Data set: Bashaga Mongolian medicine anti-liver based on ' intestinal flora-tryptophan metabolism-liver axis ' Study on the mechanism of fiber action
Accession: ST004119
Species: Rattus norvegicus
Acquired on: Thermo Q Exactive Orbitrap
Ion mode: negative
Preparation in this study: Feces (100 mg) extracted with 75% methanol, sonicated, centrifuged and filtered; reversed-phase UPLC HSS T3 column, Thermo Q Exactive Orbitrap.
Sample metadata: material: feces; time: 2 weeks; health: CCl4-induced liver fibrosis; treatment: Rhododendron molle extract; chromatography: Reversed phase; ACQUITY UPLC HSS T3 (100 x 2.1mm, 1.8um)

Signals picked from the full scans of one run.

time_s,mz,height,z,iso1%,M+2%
549,601.4102,1.2e5,-,-,-
549,152.8855,9.8e4,-,-,-
549,120.8955,9.0e4,-,-,-
549,521.2940,8.2e4,-,-,-
549,621.1450,5.6e4,-,-,-
549,177.8439,5.1e4,-,-,-
549,121.9428,4.9e4,-,-,-
549,485.3264,4.3e4,-,-,-
549,531.3692,2.5e4,-,-,-
549,178.8392,2.4e4,-,-,-
551,295.2279,2.4e5,-,-,-
551,504.2186,1.8e5,1,42,-
551,459.3119,1.7e5,-,-,-
551,463.3431,1.2e5,-,-,-
551,405.3012,1.1e5,-,-,-
551,477.2795,7.7e4,-,-,-
551,424.1557,7.4e4,-,-,-
551,543.3689,6.7e4,-,-,-
551,387.2899,6.5e4,-,-,-
551,519.2784,5.8e4,-,-,-
551,442.2711,4.9e4,-,-,-
551,618.2345,4.2e4,-,-,-
551,380.2803,3.7e4,-,-,-
551,603.4253,3.3e4,-,-,-
553,250.1446,4.2e5,-,-,-
553,435.3481,1.3e5,-,-,-
556,118.9256,2.6e5,-,-,-
556,461.3274,1.7e5,-,-,-
556,473.3272,1.3e5,-,-,-
556,966.5743,8.5e4,-,-,-
558,354.1873,5.2e5,-,-,-
558,398.1763,4.7e5,-,-,-
558,621.5069,4.6e5,-,-,-
558,653.4438,4.2e5,-,-,-
558,453.3013,4.1e5,-,-,-
558,479.3377,3.9e5,1,31,-
558,335.2359,3.9e5,-,-,-
558,434.1527,3.6e5,-,-,-
558,383.2204,3.5e5,1,14,-
558,467.1571,3.3e5,-,-,-
558,447.1894,3.2e5,1,33,50
558,652.4346,3.0e5,-,-,-
558,440.1869,2.9e5,1,16,-
558,467.1730,2.8e5,-,-,-
558,464.0933,2.7e5,-,-,-
558,499.1094,2.6e5,-,-,-
558,428.1867,2.5e5,-,-,-
558,441.2679,2.3e5,-,-,-
558,529.3208,2.0e5,1,25,-
558,443.3165,1.9e5,-,-,-
558,568.3618,1.8e5,-,-,-
558,444.1811,1.8e5,-,-,-
558,428.1166,1.7e5,-,-,-
558,442.1653,1.7e5,-,-,-
558,464.1797,1.4e5,-,-,-
558,389.1546,1.4e5,-,-,-
558,442.2956,1.4e5,-,-,-
558,403.1794,1.3e5,-,-,-
558,429.2165,1.2e5,-,-,-
558,493.2628,1.1e5,-,-,-
558,337.2325,1.0e5,-,-,-
558,425.2047,1.0e5,-,-,-
558,760.5175,1.0e5,-,-,-
558,580.2344,8.3e4,-,-,-
558,115.9232,5.4e4,-,-,-
558,145.9301,3.7e4,-,-,-
558,145.9255,2.7e4,-,-,-
560,539.3353,5.1e5,-,-,-
560,455.3167,2.2e5,-,-,-
560,501.2835,2.2e5,-,-,-
560,525.3252,1.9e5,-,-,-
560,745.4342,1.6e5,-,-,-
560,383.3531,1.4e5,-,-,-
560,458.2951,1.4e5,-,-,-
560,533.2210,1.2e5,-,-,-
560,462.3671,1.1e5,-,-,-
560,479.3013,1.1e5,-,-,-
560,507.3148,9.9e4,-,-,-
560,509.3843,7.3e4,-,-,-
560,482.1679,4.2e4,-,-,-
560,123.0074,3.2e4,-,-,-
560,157.9697,2.9e4,-,-,-
562,451.3275,3.7e5,1,21,-
562,571.2729,3.6e5,-,-,-
562,556.3253,3.6e5,-,-,-
562,461.3638,2.1e5,-,-,-
562,507.3688,1.9e5,1,42,-
562,138.8889,9.8e4,-,-,-
562,567.0963,8.6e4,-,-,-
562,587.4673,7.6e4,-,-,-
562,160.9344,7.5e4,-,-,-
564,543.2783,3.6e5,-,-,-
564,568.2176,2.7e5,1,26,61
564,522.3910,1.3e5,-,-,-
564,469.3090,1.1e5,-,-,-
564,447.3119,1.1e5,-,-,-
564,535.3095,1.1e5,-,-,-
564,539.3035,4.2e4,-,-,-
564,467.2988,3.8e4,-,-,-
564,551.3948,3.3e4,-,-,-
566,413.2678,3.9e5,1,28,-
566,459.2731,2.8e5,-,-,-
566,604.1944,2.6e5,1,41,105
566,243.8991,2.5e5,-,-,-
566,336.2544,2.2e5,-,-,-
566,476.2628,1.8e5,1,45,-
566,146.9225,1.5e5,-,-,-
566,668.4243,1.3e5,-,-,-
566,245.8945,1.3e5,-,-,-
566,171.9460,1.2e5,-,-,-
566,337.2579,9.0e4,-,-,-
566,533.2911,5.9e4,-,-,-
566,439.2852,5.5e4,-,-,-
566,356.0470,4.3e4,-,-,-
568,389.2698,3.5e5,1,30,-
568,431.3166,2.5e5,1,29,-
568,409.2959,2.1e5,-,-,-
568,583.4578,2.0e5,1,47,-
568,425.3383,1.4e5,-,-,-
568,463.2158,1.2e5,-,-,-
568,551.3437,1.2e5,-,-,-
568,405.3012,1.1e5,-,-,-
568,399.2670,9.8e4,-,-,-
568,345.2438,7.6e4,-,-,-
568,571.3278,5.5e4,-,-,-
568,761.5205,4.7e4,-,-,-
568,226.9087,4.1e4,-,-,-
568,136.9086,4.0e4,-,-,-
568,325.1111,3.8e4,-,-,-
568,102.9555,3.8e4,-,-,-
568,338.8589,3.5e4,-,-,-
568,215.0012,3.2e4,-,-,-
568,207.1020,3.0e4,-,-,-
571,312.2545,2.4e5,-,-,-
571,647.3618,1.2e5,-,-,-
571,415.3177,7.8e4,-,-,-
571,421.3324,6.6e4,-,-,-
571,588.3473,6.4e4,-,-,-
571,479.3742,6.2e4,-,-,-
571,526.3285,5.6e4,-,-,-
571,197.8891,3.3e4,-,-,-
571,257.8190,2.9e4,-,-,-
571,382.1453,2.6e4,-,-,-
573,257.2121,4.1e5,1,14,-
573,521.3328,2.9e5,1,33,-
573,473.3272,2.4e5,1,36,-
573,401.2697,1.9e5,1,24,-
573,313.1113,1.7e5,-,-,-
573,293.2486,1.4e5,-,-,-
573,447.3482,1.3e5,-,-,-
573,342.1139,1.2e5,-,-,-
573,384.1610,9.3e4,1,28,-
573,591.3194,7.1e4,-,-,-
573,541.3184,5.3e4,-,-,-
573,219.8449,5.0e4,-,-,-
573,374.1321,4.7e4,-,-,-
573,255.8221,4.6e4,-,-,-
573,119.9063,4.4e4,-,-,-
573,627.4827,4.2e4,-,-,-
573,125.8720,3.9e4,-,-,-
573,235.9258,3.9e4,-,-,-
573,714.4701,3.6e4,-,-,-
573,215.8678,3.6e4,-,-,-
573,235.8435,3.6e4,-,-,-
573,471.2734,3.4e4,-,-,-
573,356.1299,2.7e4,-,-,-
575,501.3199,2.1e5,1,29,-
575,535.4004,1.2e5,1,42,-
575,469.2574,8.6e4,-,-,-
575,489.3223,8.1e4,-,-,-
575,485.3272,7.8e4,-,-,-
575,394.8907,5.8e4,-,-,-
575,221.8419,3.8e4,-,-,-
575,176.0344,2.6e4,-,-,-
577,426.1717,5.9e5,1,28,-
577,482.1463,4.3e5,1,27,-
577,445.1741,3.6e5,-,-,-
577,443.1737,3.4e5,-,-,-
577,517.3604,2.9e5,-,-,-
577,460.0821,2.5e5,-,-,-
577,118.9256,2.3e5,-,-,-
577,458.0854,2.3e5,3,112,-
577,395.1742,2.3e5,-,-,-
577,473.3636,1.9e5,-,-,-
577,413.1636,1.9e5,-,-,-
577,685.3482,1.7e5,-,-,-
577,457.3325,1.5e5,-,-,-
577,442.1659,1.2e5,-,-,-
577,447.1694,1.2e5,-,-,-
577,499.3096,1.0e5,-,-,-
577,500.3706,8.8e4,-,-,-
577,326.9033,6.3e4,-,-,-
577,763.5366,5.4e4,-,-,-
577,648.3649,5.3e4,-,-,-
577,475.3802,5.3e4,-,-,-
577,122.8929,5.1e4,-,-,-
577,141.8670,4.3e4,-,-,-
577,479.3201,4.1e4,-,-,-
577,491.2935,4.1e4,-,-,-
577,525.2884,3.5e4,-,-,-
577,157.8617,3.5e4,-,-,-
577,518.3097,3.5e4,-,-,-
579,325.2748,5.1e5,1,20,-
579,636.3491,1.9e5,-,-,-
579,585.3521,1.7e5,1,31,-
579,447.3117,1.2e5,-,-,-
579,640.2918,1.2e5,-,-,-
579,559.4003,1.1e5,-,-,-
579,557.3150,1.0e5,-,-,-
579,511.3428,9.9e4,-,-,-
579,437.3269,9.4e4,-,-,-
579,538.3238,9.3e4,-,-,-
579,508.3401,9.2e4,-,-,-
579,558.3346,8.1e4,-,-,-
579,396.1609,7.6e4,-,-,-
579,446.2947,7.0e4,-,-,-
579,115.9151,5.8e4,-,-,-
579,425.2001,5.0e4,-,-,-
579,411.8807,3.5e4,-,-,-
579,163.0027,3.2e4,-,-,-
579,519.3689,3.1e4,-,-,-
579,384.3564,3.1e4,-,-,-
581,388.3068,2.3e5,-,-,-
581,496.3281,1.3e5,-,-,-
581,469.3105,1.0e5,1,23,59
581,459.4250,1.0e5,-,-,-
581,425.2701,7.8e4,-,-,-
581,968.5905,7.4e4,1,72,-
581,668.2870,5.9e4,-,-,-
581,332.0853,3.9e4,-,-,-
581,328.0519,3.6e4,-,-,-
581,362.8754,3.5e4,-,-,-
581,619.4203,2.6e4,-,-,-
583,321.2435,2.8e5,1,27,-
583,313.1113,1.6e5,-,-,-
583,467.3142,1.2e5,-,-,-
583,439.2470,9.4e4,1,34,-
583,398.0890,6.3e4,-,-,-
583,689.5348,4.2e4,-,-,-
586,354.1505,2.4e5,-,-,-
586,356.2054,2.3e5,-,-,-
586,350.1254,2.1e5,1,25,-
586,523.3070,1.1e5,-,-,-
586,370.1453,9.0e4,-,-,-
586,605.4421,7.2e4,1,52,-
586,474.3672,6.4e4,-,-,-
586,605.4786,6.0e4,-,-,-
586,643.4205,5.9e4,-,-,-
586,157.9302,3.5e4,-,-,-
586,433.0606,3.4e4,-,-,-
586,534.3877,3.3e4,-,-,-
588,475.3429,5.7e5,1,28,-
588,418.2960,3.5e5,-,-,-
588,398.2910,3.3e5,1,18,-
588,333.1354,2.5e5,1,7,-
588,352.2856,2.3e5,-,-,-
588,599.3199,1.7e5,1,33,-
588,557.2935,1.5e5,-,-,-
588,356.2806,1.4e5,-,-,-
588,463.3431,9.7e4,-,-,-
588,429.3005,8.7e4,-,-,-
588,443.3169,8.1e4,-,-,-
588,485.2944,7.7e4,-,-,-
588,365.0729,6.0e4,-,-,-
588,532.3019,5.6e4,-,-,-
588,401.1228,4.7e4,-,-,-
588,478.3622,3.1e4,-,-,-
588,498.2962,3.1e4,-,-,-
590,521.3328,3.6e5,1,31,-
590,595.3851,3.2e5,-,-,-
590,459.3116,2.3e5,1,41,-
590,326.2700,9.3e4,-,-,-
590,671.3649,8.8e4,-,-,-
590,511.3057,6.5e4,-,-,-
590,417.3012,5.6e4,-,-,-
590,180.8392,3.9e4,-,-,-
590,265.1628,3.6e4,-,-,-
590,115.8861,3.3e4,-,-,-
590,637.4674,3.1e4,-,-,-
592,413.3063,4.2e5,1,31,-
592,655.3381,3.0e5,-,-,-
592,283.2279,2.0e5,-,-,-
592,797.5578,8.1e4,-,-,-
592,369.2099,4.2e4,-,-,-
592,523.3642,3.8e4,-,-,-
592,503.3367,3.4e4,-,-,-
592,299.9188,3.4e4,-,-,-
592,323.1066,3.4e4,-,-,-
592,345.8937,3.2e4,-,-,-
592,429.2862,3.1e4,-,-,-
592,224.8031,2.5e4,-,-,-
594,498.3438,2.5e5,1,27,-
594,471.3248,1.9e5,-,-,-
594,535.2733,1.2e5,1,38,-
594,481.3534,1.2e5,1,32,-
594,362.2700,8.5e4,-,-,-
594,194.9236,6.8e4,-,-,-
594,234.8195,6.6e4,-,-,-
594,328.9038,5.9e4,-,-,-
594,538.4226,4.4e4,-,-,-
594,163.9126,4.2e4,-,-,-
594,509.3844,3.8e4,-,-,-
594,236.8170,2.9e4,-,-,-
594,788.9746,2.5e4,-,-,-
596,435.3128,6.5e4,-,-,-
596,425.2828,5.0e4,-,-,-
596,211.9139,3.9e4,-,-,-
598,433.3322,4.9e5,-,-,-
598,132.9223,4.1e5,-,-,-
598,447.3480,2.7e5,1,28,-
598,313.2748,1.5e5,-,-,-
598,533.2580,5.9e4,-,-,-
598,691.4237,4.7e4,-,-,-
598,606.4812,3.1e4,-,-,-
598,475.2901,2.8e4,-,-,-
598,758.5394,2.8e4,-,-,-
598,398.8861,2.4e4,-,-,-
600,427.2829,4.7e5,1,28,-
600,473.2884,4.3e5,-,-,-
600,490.2786,3.3e5,-,-,-
600,297.1528,2.3e5,-,-,-
600,468.2966,1.8e5,-,-,-
600,441.2315,1.1e5,1,32,-
600,260.9163,4.4e4,-,-,-
600,493.3535,2.7e4,-,-,-
602,594.3773,2.1e5,-,-,-
602,427.2967,7.2e4,-,-,-
602,145.0500,3.5e4,-,-,-
602,387.2890,2.7e4,-,-,-
605,471.3109,4.2e5,1,19,-
605,455.3167,3.8e5,1,29,-
605,453.1949,3.8e5,1,30,-
605,401.1425,2.6e5,-,-,-
605,372.2576,1.2e5,-,-,-
605,146.9223,1.0e5,-,-,-
605,209.9184,8.0e4,-,-,-
605,365.2306,4.8e4,-,-,-
605,190.0138,4.0e4,-,-,-
605,354.8286,3.0e4,-,-,-
605,225.1492,2.9e4,-,-,-
607,112.9843,5.6e5,-,-,-
607,423.3115,9.4e4,-,-,-
607,519.2784,7.3e4,-,-,-
607,212.9104,5.2e4,-,-,-
607,539.3032,4.7e4,-,-,-
607,603.4257,4.6e4,-,-,-
607,234.1577,3.3e4,-,-,-
607,330.8992,2.5e4,-,-,-
609,547.3486,3.8e5,1,31,-
609,701.4311,1.6e5,1,46,-
609,192.9281,1.3e5,-,-,-
609,382.2964,6.9e4,-,-,-
609,564.3383,6.1e4,-,-,-
609,298.1563,5.9e4,-,-,-
609,148.9177,5.8e4,-,-,-
609,189.8501,5.0e4,-,-,-
609,413.8814,3.8e4,-,-,-
609,410.8610,3.0e4,-,-,-
609,176.0344,2.8e4,-,-,-
609,705.5299,2.7e4,-,-,-
609,185.9146,2.4e4,-,-,-
611,447.3117,2.4e5,-,-,-
611,454.3983,2.1e5,1,20,-
611,607.4580,1.9e5,1,46,-
611,434.3356,1.3e5,-,-,-
611,406.1449,1.1e5,-,-,-
611,374.2700,1.1e5,-,-,-
611,396.8909,7.6e4,-,-,-
611,174.8629,5.7e4,-,-,-
611,125.9276,4.5e4,-,-,-
611,224.8029,2.8e4,-,-,-
611,102.9365,2.8e4,-,-,-
611,162.9127,2.6e4,-,-,-
613,444.3115,2.8e5,1,27,-
613,966.5756,2.0e5,1,71,25
613,507.2724,2.0e5,-,-,-
613,461.3274,1.8e5,1,36,-
613,621.4365,1.2e5,1,35,-
613,402.3222,1.1e5,-,-,-
613,651.4242,1.0e5,-,-,-
613,381.2316,1.0e5,-,-,-
613,157.0108,8.9e4,-,-,-
613,463.3794,8.9e4,-,-,-
613,174.8862,7.0e4,-,-,-
613,509.3297,5.0e4,-,-,-
613,198.9334,4.8e4,-,-,-
613,639.4830,4.7e4,-,-,-
613,563.4310,4.3e4,-,-,-
615,356.2052,4.3e5,-,-,-
615,371.1529,4.1e5,-,-,-
615,118.9256,3.9e5,-,-,-
615,455.3484,1.6e5,-,-,-
615,354.1504,1.5e5,-,-,-
615,426.1719,1.4e5,-,-,-
615,391.3062,1.4e5,-,-,-
615,407.2023,1.3e5,-,-,-
615,459.3479,1.3e5,-,-,-
615,411.1457,1.2e5,-,-,-
615,447.3475,1.2e5,-,-,-
615,497.2929,1.0e5,-,-,-
